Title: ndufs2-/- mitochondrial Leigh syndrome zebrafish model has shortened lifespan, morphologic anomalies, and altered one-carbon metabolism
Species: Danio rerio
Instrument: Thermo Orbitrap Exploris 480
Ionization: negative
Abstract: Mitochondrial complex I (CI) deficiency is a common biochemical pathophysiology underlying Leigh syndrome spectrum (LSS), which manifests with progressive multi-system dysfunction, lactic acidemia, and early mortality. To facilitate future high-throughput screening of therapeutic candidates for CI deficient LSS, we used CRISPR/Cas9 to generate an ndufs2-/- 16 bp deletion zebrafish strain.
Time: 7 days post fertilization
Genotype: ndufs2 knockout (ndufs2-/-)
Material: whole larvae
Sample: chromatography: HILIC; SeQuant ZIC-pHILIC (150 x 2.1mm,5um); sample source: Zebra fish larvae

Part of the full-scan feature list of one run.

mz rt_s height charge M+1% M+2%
309.175 54 3.1e6 1 11 32
327.234 55 6.9e7 1 22 2
400.308 55 4.9e7 1 23 2
372.276 55 4.2e7 1 20 2
365.247 55 3.4e7 1 20 31
790.541 55 2.8e7 1 46 12
746.515 55 2.1e7 - - -
847.563 55 7.9e6 1 42 13
303.234 55 4.3e6 1 19 -
720.500 55 3.6e6 1 43 -
864.579 55 3.2e6 1 60 -
736.495 55 2.9e6 1 56 -
788.526 55 2.7e6 1 32 -
766.541 55 2.7e6 1 45 22
738.510 55 2.5e6 1 54 -
307.156 55 2.4e6 1 20 64
605.407 55 2.3e6 - - -
762.510 58 1.9e7 1 70 29
203.057 58 6.1e6 - - -
808.514 58 2.4e6 - - -
878.500 60 1.1e7 1 53 11
251.097 60 7.7e6 1 8 -
801.578 60 5.0e6 1 49 16
279.234 60 2.9e6 1 22 -
447.135 63 1.3e7 1 17 -
834.531 65 8.3e7 1 54 13
885.552 65 7.9e7 1 51 14
883.536 65 5.2e7 1 54 -
909.552 65 2.1e7 1 54 12
857.521 65 1.6e7 1 49 13
881.521 65 1.5e7 1 46 -
855.505 65 1.1e7 1 49 -
322.009 65 6.5e6 - - -
330.139 65 4.5e6 - - -
861.552 65 4.4e6 1 58 -
92.726 65 3.4e6 - - -
98.395 65 3.2e6 - - -
871.537 65 2.7e6 1 54 19
880.517 65 2.4e6 - - -
808.516 67 6.7e6 - - -
513.290 67 3.3e6 - - -
888.560 67 2.4e6 - - -
907.536 67 2.4e6 - - -
863.567 67 2.3e6 - - -
483.274 67 2.3e6 - - -
356.982 70 3.3e7 1 13 94
325.000 70 1.0e7 1 12 -
360.977 70 1.0e7 - - -
384.002 70 2.7e6 1 14 59
321.006 71 1.0e8 1 12 62
836.538 71 8.9e6 1 71 17
806.500 73 8.7e6 1 57 -
810.531 73 5.7e6 1 57 11
788.547 73 5.5e6 1 43 14
760.516 73 5.4e6 1 40 12
744.521 73 5.3e6 1 47 13
809.519 73 3.4e6 - - -
786.531 73 2.7e6 1 46 -
818.594 73 2.6e6 1 56 20
833.520 73 2.4e6 - - -
515.306 74 7.0e7 1 29 4
171.140 74 2.6e6 1 11 -
531.301 78 3.4e7 - - -
236.079 78 1.4e7 1 10 8
157.124 80 2.0e7 1 8 -
188.112 80 7.2e6 - - -
248.081 80 5.0e6 - - -
531.301 84 4.4e8 - - -
533.297 84 1.8e7 - - -
545.317 87 9.3e6 - - -
179.036 87 4.7e6 - - -
350.176 87 4.3e6 2 32 -
221.083 87 4.1e6 - - -
524.280 87 3.9e6 - - -
464.316 87 2.7e6 1 19 -
503.209 88 3.7e6 1 43 -
531.301 90 2.0e9 1 25 5
480.311 90 2.6e7 - - -
452.279 90 1.3e7 - - -
532.315 90 3.1e6 - - -
241.073 90 2.8e6 - - -
529.285 91 1.9e7 1 34 78
1026.635 91 5.4e6 1 42 17
537.332 91 4.2e6 1 38 -
132.826 91 3.3e6 - - -
1012.619 91 2.6e6 1 68 -
546.320 91 2.4e6 - - -
255.089 93 1.5e7 2 22 -
112.986 93 1.0e7 - - -
498.291 93 5.7e6 1 23 -
362.165 93 2.6e6 - - -
241.574 93 2.4e6 - - -
517.286 94 2.6e6 - - -
171.103 94 2.4e6 - - -
248.081 96 1.5e8 2 27 -
129.056 96 3.6e7 - - -
266.589 96 6.3e6 - - -
130.059 97 4.2e7 - - -
241.073 97 3.7e7 2 27 -
480.311 97 3.4e7 1 21 2
264.092 97 2.0e7 - - -
547.296 97 2.0e7 1 32 -
262.076 97 1.8e7 - - -
436.284 97 1.5e7 1 16 -
249.079 97 1.5e7 2 29 -
599.322 97 1.4e7 1 28 -
290.108 97 8.2e6 - - -
497.169 97 7.7e6 1 25 -
234.065 97 6.9e6 2 32 -
194.046 97 5.7e6 - - -
266.108 97 5.5e6 - - -
519.204 97 5.3e6 1 34 -
247.073 97 5.1e6 - - -
545.280 97 4.8e6 1 39 -
619.290 97 4.5e6 1 24 -
265.581 97 4.5e6 2 36 -
571.290 97 3.9e6 - - -
145.087 97 3.8e6 - - -
182.046 97 3.6e6 - - -
242.177 97 3.2e6 - - -
643.291 97 2.8e6 1 49 -
222.081 97 2.7e6 - - -
984.588 97 2.7e6 1 53 -
101.061 97 2.6e6 - - -
617.275 97 2.5e6 - - -
452.279 99 3.8e7 1 19 2
524.301 99 3.2e7 1 24 -
208.065 99 1.3e7 - - -
514.286 99 8.6e6 1 34 -
98.949 99 8.2e6 - - -
568.270 99 7.0e6 1 34 -
496.270 99 5.2e6 1 21 15
493.246 99 4.0e6 1 24 -
330.205 99 3.2e6 - - -
478.295 99 3.0e6 1 25 -
100.946 99 2.8e6 - - -
173.119 99 2.7e6 - - -
187.098 99 2.3e6 - - -
202.109 101 3.8e6 1 10 -
554.348 101 3.0e6 1 30 -
98.949 104 3.4e7 - - -
128.011 104 8.9e6 - - -
129.056 110 3.5e6 - - -
128.011 126 1.3e7 - - -
115.040 129 5.7e6 - - -
128.011 134 1.8e7 - - -
115.040 134 1.1e7 - - -
531.301 137 4.4e6 - - -
128.011 139 2.1e7 - - -
128.011 142 2.4e7 - - -
115.040 144 1.7e7 - - -
115.040 149 1.8e7 1 6 1
128.011 153 3.1e7 - - -
115.040 160 1.8e7 - - -
185.010 160 2.9e6 - - -
128.011 162 3.3e7 - - -
135.946 167 3.1e6 - - -
85.005 172 2.6e6 - - -
94.981 177 2.9e6 - - -
135.946 182 3.0e6 - - -
128.011 187 3.6e7 - - -
124.992 189 8.9e6 1 2 5
203.057 192 3.7e6 - - -
172.958 193 3.2e6 - - -
121.030 193 2.9e6 - - -
121.030 200 5.5e6 - - -
85.005 202 2.3e6 - - -
203.057 204 3.2e6 - - -
172.958 204 3.2e6 - - -
265.149 204 2.9e6 - - -
121.030 206 1.1e7 - - -
117.056 206 5.8e6 - - -
128.011 209 4.3e7 - - -
128.011 212 4.3e7 - - -
325.185 213 3.1e6 1 20 -
128.011 215 5.0e7 - - -
155.002 215 2.5e6 - - -
121.030 216 2.0e7 1 8 1
172.958 217 3.3e6 - - -
117.056 219 2.1e7 - - -
117.056 222 2.4e7 - - -
121.030 222 2.0e7 - - -
128.011 226 5.1e7 - - -
121.030 226 1.8e7 - - -
279.010 226 3.5e6 1 8 -
117.056 227 2.5e7 - - -
265.149 227 3.0e6 - - -
101.025 229 2.3e6 - - -
117.056 230 2.6e7 1 6 -
220.048 232 2.9e6 1 9 -
248.974 236 3.2e7 1 2 -
101.025 237 4.1e6 1 6 -
203.057 250 2.5e6 - - -
128.011 260 1.4e7 - - -
128.011 265 1.2e7 - - -
141.017 265 3.1e6 - - -
117.056 269 2.6e6 - - -
255.234 270 9.7e6 - - -
248.974 278 1.3e7 - - -
203.057 278 2.3e6 - - -
376.088 283 2.5e6 - - -
145.015 283 2.3e6 - - -
82.954 286 5.8e6 - - -
378.047 286 4.1e6 1 13 31
84.951 286 2.3e6 - - -
611.159 288 3.6e6 - - -
294.085 289 2.0e8 1 0 1
135.032 289 1.3e7 - - -
295.088 291 2.6e7 1 5 1
135.032 291 2.2e7 - - -
589.177 291 1.9e7 1 22 3
243.063 291 7.4e6 1 9 2
141.017 291 4.1e6 - - -
295.082 291 4.0e6 1 15 6
279.040 292 5.3e6 1 8 32
135.032 293 3.5e7 1 7 -
135.032 295 4.4e7 1 6 -
128.011 295 6.5e6 - - -
531.172 296 8.9e6 1 20 3
295.082 296 3.0e6 - - -
203.057 298 2.8e6 - - -
236.080 301 8.2e7 1 10 1
473.166 301 5.8e6 1 18 -
135.032 302 3.6e7 - - -
103.040 302 3.9e6 - - -
175.025 302 2.8e6 1 7 -
292.070 306 2.7e6 1 10 -
103.040 308 6.1e7 1 0 1
215.074 308 5.9e6 1 14 2
87.009 309 6.6e6 - - -
214.077 309 2.6e6 1 10 32
104.044 311 4.3e6 1 13 -
103.040 312 8.8e7 1 0 1
141.017 313 5.1e6 - - -
103.040 315 8.7e7 1 0 -
234.064 316 4.5e7 1 10 1
87.009 318 6.2e6 1 4 -
203.057 319 2.4e6 - - -
128.011 321 6.7e6 - - -
101.025 326 4.1e6 - - -
164.072 329 3.7e7 1 17 1
130.088 329 3.6e6 - - -
164.072 331 5.0e7 1 12 1
170.021 331 2.4e6 1 6 -
128.011 332 9.1e6 - - -
210.089 332 3.2e6 - - -
176.093 332 2.6e6 - - -
164.072 333 6.6e7 1 9 -
129.020 333 2.3e6 1 6 -
267.074 336 1.3e7 1 10 1
218.104 336 6.2e6 1 16 -
130.088 338 1.6e8 1 4 1
165.075 338 3.4e6 - - -
254.016 338 3.3e6 - - -
236.005 338 2.4e6 1 5 -
130.088 339 2.0e8 1 0 -
131.091 339 1.4e7 1 7 1
176.093 339 5.5e6 1 7 -
210.089 341 2.2e7 1 8 16
255.234 341 1.2e7 - - -
281.100 341 3.1e6 1 8 -
247.167 341 3.0e6 1 14 -
130.088 342 2.1e8 1 0 -
218.104 343 4.8e7 1 10 1
131.091 343 1.3e7 1 7 -
141.017 348 6.1e6 - - -
130.051 349 2.3e6 1 5 -
128.011 351 9.3e6 1 4 -
248.974 351 9.2e6 - - -
226.997 351 7.5e6 1 6 33
103.040 351 3.9e6 - - -
181.051 352 3.7e6 1 10 -
212.091 352 3.4e6 - - -
201.026 352 2.3e6 1 7 -
141.017 353 6.2e6 - - -
130.088 355 9.8e7 - - -
89.025 355 3.3e6 - - -
130.088 358 1.0e8 - - -
101.025 358 5.2e6 1 5 -
128.036 359 2.6e6 - - -
151.046 359 2.3e6 - - -
160.062 362 1.1e7 1 10 -
151.027 362 8.4e6 - - -
150.043 363 5.8e7 1 7 -
186.046 363 1.9e7 1 11 37
128.011 363 8.3e6 - - -
323.074 363 3.1e6 1 12 -
133.016 363 3.0e6 - - -
187.042 365 8.0e7 1 0 2
90.028 365 2.2e7 1 1 1
160.062 365 1.6e7 1 7 -
203.083 365 9.5e6 1 11 -
258.080 365 3.6e6 1 7 -
89.025 366 6.5e8 1 0 1
150.043 366 5.2e7 1 7 -
148.044 366 9.1e6 1 8 6
201.039 366 4.2e6 1 8 -
171.028 366 2.9e6 1 6 -
89.025 368 6.0e8 1 0 1
90.028 368 2.1e7 1 1 1
103.040 369 2.2e7 1 6 1
201.058 371 1.2e7 1 7 -
196.073 371 1.1e7 - - -
203.083 371 8.3e6 - - -
89.025 372 3.2e8 1 0 -
128.011 372 6.3e6 - - -
130.088 373 1.0e7 - - -
103.040 375 2.5e7 - - -
141.017 375 7.0e6 - - -
101.025 375 4.3e6 - - -
196.073 376 4.5e8 1 13 1
128.036 376 2.6e6 - - -
415.136 378 1.3e7 1 19 2
196.073 379 6.8e8 1 9 1
393.154 379 3.1e7 1 17 1
197.070 379 7.9e6 1 10 -
152.083 379 6.5e6 - - -
431.110 379 3.9e6 1 19 -
110.073 379 2.9e6 - - -
634.198 379 2.5e6 1 34 -
116.072 381 9.9e6 - - -
128.036 382 1.8e7 1 8 -
114.056 382 7.4e6 - - -
196.070 382 3.4e6 - - -
201.026 382 2.7e6 - - -
141.017 383 6.4e6 - - -
156.991 383 2.3e6 - - -
130.088 385 9.1e6 - - -
146.046 385 8.4e6 1 10 4
187.073 385 3.1e6 - - -
149.046 385 2.5e6 - - -
415.136 386 1.1e7 - - -
119.035 386 7.1e6 1 6 -
116.072 388 1.1e8 1 5 -
114.056 388 6.4e7 1 0 1
128.011 388 6.8e6 - - -
179.057 388 6.4e6 1 10 -
196.073 389 5.2e8 1 0 -
116.072 389 1.0e8 1 5 -
393.154 389 2.4e7 - - -
154.063 389 1.3e7 1 7 1
152.083 389 5.3e6 1 9 -
103.040 389 4.0e6 - - -
115.060 389 3.3e6 1 14 11
144.031 389 2.5e6 - - -
189.041 389 2.4e6 - - -
116.072 391 1.0e8 1 5 -
114.056 391 6.3e7 1 0 1
89.025 391 5.2e7 - - -
197.077 391 4.6e7 - - -
415.136 391 1.2e7 - - -
114.056 392 4.3e7 1 0 1
116.072 395 5.9e7 - - -
130.088 395 5.8e6 - - -
248.974 396 7.8e6 - - -
116.072 399 1.7e7 - - -
103.040 399 2.6e6 - - -
89.025 402 1.9e7 - - -
141.017 403 7.3e6 - - -
146.046 403 7.1e6 - - -
191.020 403 4.3e6 1 7 2
228.994 403 3.4e6 - - -
129.020 403 2.8e6 1 8 -
89.025 405 2.1e7 - - -
226.997 405 9.8e6 - - -
248.974 405 7.5e6 - - -
180.067 405 5.8e6 - - -
187.073 405 4.8e6 1 8 -
128.011 406 6.0e6 - - -
157.037 406 5.1e6 1 4 -
201.026 406 3.7e6 1 6 13
156.991 406 2.4e6 - - -
180.067 409 2.3e7 1 10 1
146.046 409 1.3e7 1 5 -
128.011 411 7.6e6 - - -
141.017 411 7.0e6 1 5 -
226.997 412 1.1e7 - - -
141.017 415 6.3e6 - - -
179.057 415 4.6e6 - - -
171.042 415 3.6e6 1 7 -
146.046 416 7.2e6 - - -
102.056 416 3.7e6 - - -
146.046 419 1.2e7 - - -
128.036 419 3.4e6 - - -
236.043 419 2.7e6 1 9 -
130.088 421 4.3e6 - - -
173.057 421 3.6e6 - - -
142.999 421 2.3e6 - - -
102.056 422 2.0e7 1 6 1
226.997 422 2.0e7 - - -
128.011 422 9.1e6 - - -
254.016 422 2.9e6 1 7 -
252.075 423 1.8e7 - - -
155.047 425 8.8e6 - - -
165.020 426 4.0e6 1 8 -
102.056 428 1.2e7 - - -
505.156 428 8.3e6 1 27 2
130.088 428 4.8e6 - - -
173.057 429 1.0e8 1 0 1
155.047 429 1.8e7 1 7 -
